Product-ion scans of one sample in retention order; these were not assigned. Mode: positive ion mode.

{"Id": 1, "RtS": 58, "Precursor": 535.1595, "productMz": [195.0353,256.9648,256.9776,277.0923,341.0773,369.2751,391.2892,397.2425,403.3572,414.9557,414.9860,430.9640,432.9768,437.1998,437.2213,452.9210,453.1699,474.7445,474.7875,475.1219,475.1572,475.1949,475.3050,499.3918,500.3818,517.3796,518.2365,518.3892], "rel_int": [40,123,20,21,29,24,41,25,59,307,26,44,35,37,26,74,999,37,37,23,244,91,27,47,28,195,29,48]}

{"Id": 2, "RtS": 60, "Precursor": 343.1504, "productMz": [59.0626,77.0380,98.9816,105.0342,119.0873,162.9814,163.0743,181.0143,227.0439,234.0651,238.9979,240.2407,240.9819,241.9840,244.1392,282.9838,302.0746,326.1733], "rel_int": [51,41,37,390,31,36,999,42,57,43,328,219,59,44,29,177,66,142]}

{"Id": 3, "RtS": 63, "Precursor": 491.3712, "productMz": [59.0626,86.1089,104.1139,120.0934,195.0401,215.1396,267.2155,286.2460,303.2279,311.1843,329.9379,368.9964,371.2092,379.1614,387.2556,387.2720,413.3358,413.3567,427.3539,431.0013,431.2370,431.2562,432.2239,446.2332,455.3567,473.3445,473.3640,491.3663], "rel_int": [348,57,14,22,110,20,33,80,47,36,25,26,65,66,40,80,41,14,70,42,225,42,564,29,255,93,39,999]}

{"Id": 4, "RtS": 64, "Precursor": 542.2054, "productMz": [86.0974,104.1069,124.9982,184.0734,337.0246,413.0521,469.1165,481.9835,524.2779,524.3143,525.1746,525.3843,542.2034], "rel_int": [39,177,71,999,29,102,516,26,29,330,709,38,131]}

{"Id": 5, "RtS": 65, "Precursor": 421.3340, "productMz": [59.0620,154.9338,172.9506,198.9735,240.9897,245.2129,254.8859,256.9730,256.9941,257.0106,262.9784,275.0119,298.9756,300.9910,326.0389,338.9629,375.3199,403.3412,404.1691], "rel_int": [110,244,47,452,269,167,114,999,143,343,173,59,62,309,386,689,414,72,430]}

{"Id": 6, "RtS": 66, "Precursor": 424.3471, "productMz": [59.0566,89.0611,133.0822,149.0214,149.0310,177.1172,195.1266,213.1859,230.2447,239.1517,251.2051,323.0009,343.2975,361.3028,361.3199,371.2847,389.3010,389.3194,406.2489,407.3060,407.3259,407.3495,407.3576], "rel_int": [70,210,104,325,83,150,205,132,69,999,107,41,42,230,215,370,201,89,137,359,205,420,91]}

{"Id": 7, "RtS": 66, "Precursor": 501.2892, "productMz": [59.0620,173.1502,195.0601,332.9959,397.0228,418.9916,419.1816,419.2126,448.3470,456.9963,465.3887,483.3869,501.2840], "rel_int": [153,45,24,126,172,106,530,265,183,37,112,171,999]}

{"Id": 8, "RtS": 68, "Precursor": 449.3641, "productMz": [59.0607,104.1039,195.0334,205.0966,301.2160,367.2418,388.9787,389.3392,403.3508,403.3734,413.3337,414.3602,431.3394,431.3486,449.3649], "rel_int": [72,48,163,101,81,90,46,92,282,94,285,95,704,291,999]}

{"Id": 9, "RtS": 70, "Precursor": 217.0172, "productMz": [71.9582,98.9756,114.9695,116.9825,118.0842,130.9068,158.0148,200.2010,217.0176], "rel_int": [12,120,15,10,20,16,117,103,999]}

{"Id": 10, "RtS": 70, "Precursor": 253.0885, "productMz": [59.0625,88.9359,116.9679,134.9766,152.9873,195.0350,253.0897], "rel_int": [318,25,650,48,28,999,70]}

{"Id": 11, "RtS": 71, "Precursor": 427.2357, "productMz": [59.0625,100.1106,232.9982,323.0373,324.3206,341.0298,344.9917,364.9935,383.0337,409.3099,427.2367], "rel_int": [568,107,439,196,378,57,87,89,91,283,999]}

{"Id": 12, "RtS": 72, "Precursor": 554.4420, "productMz": [157.1247,207.1775,221.1513,223.1747,239.1618,277.2192,279.2379,293.2450,319.2706,327.2031,345.2676,381.2914,389.3391,391.2957,391.3474,409.2855,437.3754,447.3690,465.3627,465.3832,483.3797,495.1679,501.3916,517.7395,519.4040,537.4102,537.4659,554.4429], "rel_int": [56,57,123,74,46,66,77,60,80,45,83,49,242,89,79,141,42,148,86,48,183,67,671,57,999,829,81,117]}

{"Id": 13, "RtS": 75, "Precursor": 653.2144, "productMz": [59.0635,184.0733,457.1870,593.2877,594.2369,594.2919,635.3257,653.2106], "rel_int": [96,23,29,41,33,16,25,999]}

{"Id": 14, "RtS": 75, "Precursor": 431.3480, "productMz": [59.0628,116.9675,195.0380,237.0837,263.1406,387.2546,413.2923,431.3489], "rel_int": [702,52,140,235,17,27,14,999]}

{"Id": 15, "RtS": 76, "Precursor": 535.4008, "productMz": [195.0356,256.9680,295.2485,339.2487,341.2229,341.2881,373.2938,403.2815,414.9515,415.2888,475.0115,476.2441,491.0488,499.3731,500.3702,500.3884,517.1779,517.3914,518.3726,535.3990], "rel_int": [168,159,13,313,54,27,42,44,141,59,32,48,16,33,65,79,66,50,83,999]}

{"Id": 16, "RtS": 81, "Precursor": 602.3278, "productMz": [104.1082,184.0736,486.2810,526.3307,544.3391,602.3339], "rel_int": [42,113,20,46,999,210]}

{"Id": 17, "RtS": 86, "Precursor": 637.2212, "productMz": [59.0631,89.0618,133.0863,177.1143,184.0761,210.1165,247.2079,248.2089,249.2157,293.2416,337.2748,443.3171,443.3669,455.1873,494.2954,520.3353,521.3432,539.8138,540.3171,540.4548,559.3750,577.2684,577.3777,584.2551,602.2528,619.4330,620.4346,637.2195], "rel_int": [133,13,10,11,13,11,10,11,10,11,10,15,9,18,13,38,11,14,15,10,9,19,81,10,11,29,162,999]}

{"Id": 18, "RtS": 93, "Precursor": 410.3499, "productMz": [57.0742,71.0858,85.1152,89.0622,97.0640,113.1356,115.0782,121.0280,133.0878,149.0226,151.0949,165.1752,167.0333,239.1518,261.1634,279.1786,328.1963,350.1661,350.1844,357.2662,375.2840,393.2298,393.2815,393.3190,410.3481], "rel_int": [27,30,25,105,32,35,73,30,176,797,40,28,110,350,44,45,29,50,20,92,73,254,32,999,589]}

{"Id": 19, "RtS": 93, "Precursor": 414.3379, "productMz": [71.0871,88.0773,89.0613,119.0856,121.0660,133.0859,147.0826,165.0911,209.1183,247.2064,271.1539,291.2324,397.1996,397.2186,397.2952], "rel_int": [33,43,49,37,141,64,23,162,58,34,898,33,20,37,999]}

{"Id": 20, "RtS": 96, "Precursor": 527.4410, "productMz": [59.0632,104.1054,104.1135,133.0843,184.0699,195.0322,239.1425,327.2029,328.2012,328.2171,474.3776,484.2516,502.3421,510.3067,510.3250,510.4167,527.4382], "rel_int": [310,14,27,10,20,37,14,58,16,32,38,19,13,13,13,7,999]}

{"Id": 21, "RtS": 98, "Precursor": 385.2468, "productMz": [59.0627,368.3849,385.2520], "rel_int": [999,94,765]}

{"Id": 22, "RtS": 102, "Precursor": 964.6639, "productMz": [459.2483,496.3390,518.3212,964.6524], "rel_int": [95,114,999,152]}

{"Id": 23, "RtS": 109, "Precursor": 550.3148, "productMz": [100.1138,119.0851,133.0665,135.0797,184.0732,235.1499,237.1636,279.1288,297.1297,309.1298,399.2094,413.1940,413.2132,515.3630,533.2927], "rel_int": [44,449,97,59,307,41,201,74,41,106,37,64,38,28,999]}

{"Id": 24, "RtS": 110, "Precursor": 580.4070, "productMz": [104.1076,184.0738,504.3448,522.3555,580.4083], "rel_int": [32,138,70,999,101]}

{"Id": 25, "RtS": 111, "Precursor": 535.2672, "productMz": [59.0628,59.0861,104.1098,195.0371,221.1563,222.1585,255.1572,256.9596,341.2663,363.1841,387.3231,411.2950,414.9615,417.3131,475.2007,475.2822,476.2088,476.2291,477.2164,500.3670,517.3511,517.4041,518.3926,535.2700], "rel_int": [128,5,8,63,29,22,90,30,195,10,7,7,84,14,11,7,7,15,15,8,8,19,24,999]}

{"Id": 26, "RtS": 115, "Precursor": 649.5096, "productMz": [59.0627,184.0654,184.0767,185.0796,195.0367,299.1526,319.1977,368.0101,369.0094,455.1597,455.2997,491.3201,491.3983,529.3203,589.3528,591.4435,591.4641,611.4270,631.4248,647.4330,649.5183], "rel_int": [77,9,31,35,66,19,12,35,13,19,14,10,20,30,21,11,27,16,17,28,999]}

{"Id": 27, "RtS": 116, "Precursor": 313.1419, "productMz": [59.0643,91.0568,139.1130,149.0223,169.1063,205.0798,205.1010,235.1424,296.1992,313.1412], "rel_int": [73,971,81,999,67,148,25,92,222,579]}

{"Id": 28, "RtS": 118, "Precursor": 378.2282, "productMz": [256.9649,257.9682,279.0921,319.1946,320.2015,337.1912,337.2123,378.2313], "rel_int": [45,77,181,999,62,56,128,160]}

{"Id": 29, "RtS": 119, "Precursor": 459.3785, "productMz": [59.0629,195.0323,217.0252,303.2337,319.1841,371.1926,401.1865,418.1536,442.3569,459.3812], "rel_int": [355,34,47,57,132,95,82,34,52,999]}

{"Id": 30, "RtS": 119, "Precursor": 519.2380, "productMz": [104.1011,195.0349,217.0163,217.0426,238.9999,314.2750,319.1891,325.0441,325.2145,325.2421,401.1995,460.2489,519.2392], "rel_int": [40,41,513,29,999,53,71,53,667,80,218,364,500]}

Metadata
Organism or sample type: Homo sapiens
Clinical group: bipolar disorder (type I)
Method: positive mode QTOF
Material: fasted plasma
Data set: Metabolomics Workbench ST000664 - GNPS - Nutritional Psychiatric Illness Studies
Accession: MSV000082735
